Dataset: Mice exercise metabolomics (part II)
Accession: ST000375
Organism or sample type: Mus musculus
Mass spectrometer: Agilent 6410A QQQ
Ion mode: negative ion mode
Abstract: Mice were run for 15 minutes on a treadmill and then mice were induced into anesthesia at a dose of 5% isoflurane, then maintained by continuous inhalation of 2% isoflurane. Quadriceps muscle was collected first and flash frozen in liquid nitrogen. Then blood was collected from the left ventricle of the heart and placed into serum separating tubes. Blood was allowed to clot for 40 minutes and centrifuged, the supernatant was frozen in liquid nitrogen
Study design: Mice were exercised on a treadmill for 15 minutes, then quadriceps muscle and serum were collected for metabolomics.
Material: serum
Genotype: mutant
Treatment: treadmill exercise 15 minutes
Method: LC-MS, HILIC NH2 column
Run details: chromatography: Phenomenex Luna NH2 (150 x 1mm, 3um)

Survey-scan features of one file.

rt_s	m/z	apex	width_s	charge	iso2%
1043	430.855	1.8e3	32	-	-
1043	292.922	1.4e3	34	-	-
1043	238.904	9.3e2	20	-	-
1043	546.725	7.9e2	21	-	-
1044	836.654	1.5e3	32	-	-
1044	512.813	1.2e3	15	-	-
1044	316.875	1.2e3	34	-	-
1044	822.649	1.2e3	20	-	-
1044	426.791	8.1e2	25	-	-
1044	376.839	7.8e2	39	-	-
1045	548.815	3.4e3	35	-	-
1045	684.746	2.4e3	34	-	-
1045	506.767	1.0e3	18	-	-
1045	237.905	8.7e2	34	-	-
1046	550.781	2.5e3	28	-	-
1046	175.946	1.2e3	17	-	-
1046	662.763	1.1e3	31	-	-
1046	708.694	8.2e2	28	-	-
1047	470.811	2.0e3	38	-	-
1047	370.836	2.0e3	43	-	-
1047	604.743	1.4e3	35	-	-
1047	492.787	8.9e2	29	-	-
1048	468.812	2.5e3	38	-	-
1048	566.788	2.0e3	34	-	-
1048	590.738	8.3e2	30	-	-
1048	798.693	7.8e2	26	-	-
1049	312.878	2.6e3	11	-	-
1049	350.826	2.3e3	9	-	-
1049	436.823	1.2e3	35	-	-
1049	670.737	9.1e2	30	-	-
1050	452.806	3.8e3	33	-	-
1050	508.767	1.7e3	44	-	-
1050	626.702	9.9e2	13	-	-
1050	233.040	9.0e2	10	-	-
1051	172.902	1.4e3	24	-	-
1052	296.873	3.5e3	40	-	-
1052	412.882	2.1e3	39	-	-
1052	212.903	1.1e3	10	-	-
1052	316.879	1.0e3	7	-	-
1053	454.816	1.2e3	37	-	-
1054	196.897	1.0e3	11	-	-
1055	326.992	9.1e2	11	-	-
1056	229.013	2.6e3	38	-	-
1056	374.846	2.0e3	40	-	-
1056	604.070	8.5e2	9	-	-
1057	252.927	3.4e3	18	-	-
1057	248.975	2.7e3	57	-	-
1057	747.076	2.0e3	6	1	-
1057	633.126	1.5e3	7	-	-
1057	112.939	9.2e2	5	-	-
1058	252.925	3.9e3	47	-	-
1058	294.883	1.6e3	19	-	-
1058	785.037	8.4e2	6	-	-
1058	313.891	7.8e2	6	-	-
1059	460.028	1.7e3	7	-	-
1059	156.989	8.0e2	15	-	-
1060	497.984	3.3e3	8	-	-
1060	176.898	1.2e3	5	-	-
1060	482.012	1.1e3	6	-	-
1060	384.037	1.0e3	8	-	-
1060	1104.545	9.3e2	5	-	-
1060	72.972	7.8e2	20	-	-
1061	435.982	2.7e3	6	-	-
1061	272.877	2.5e3	10	-	-
1061	136.934	1.5e3	20	-	-
1061	437.976	1.5e3	7	-	-
1061	116.930	1.3e3	8	-	-
1061	617.316	1.0e3	4	-	-
1061	143.110	9.5e2	34	-	-
1062	207.073	3.5e3	19	-	-
1062	559.278	2.2e3	8	1	-
1062	133.016	1.3e3	9	-	-
1062	545.264	1.3e3	6	-	-
1062	420.011	8.3e2	6	-	-
1062	503.275	8.0e2	26	-	-
1064	629.353	1.1e3	7	-	-
1064	433.296	9.9e2	19	-	-
1065	157.123	1.8e3	10	-	-
1065	268.900	8.8e2	10	-	-
1066	249.039	2.8e3	16	1	-
1066	119.035	2.1e3	203	-	-
1066	170.836	1.6e3	11	-	-
1066	292.891	1.6e3	9	-	-
1066	274.055	1.3e3	13	-	-
1066	172.831	1.2e3	12	-	-
1066	261.061	1.1e3	16	-	-
1066	174.831	8.9e2	6	-	-
1066	141.022	7.8e2	9	-	-
1067	287.913	1.1e3	14	-	-
1067	138.942	1.0e3	16	-	-
1068	288.911	3.1e3	16	-	-
1068	132.870	2.1e3	14	-	-
1068	160.845	1.4e3	11	-	-
1068	172.833	1.2e3	12	-	-
1068	199.806	1.2e3	13	-	-
1068	168.838	1.1e3	7	-	-
1068	162.840	1.1e3	14	-	-
1068	489.276	9.2e2	19	-	-
1068	255.826	8.8e2	11	-	-
1069	197.811	1.6e3	15	-	-
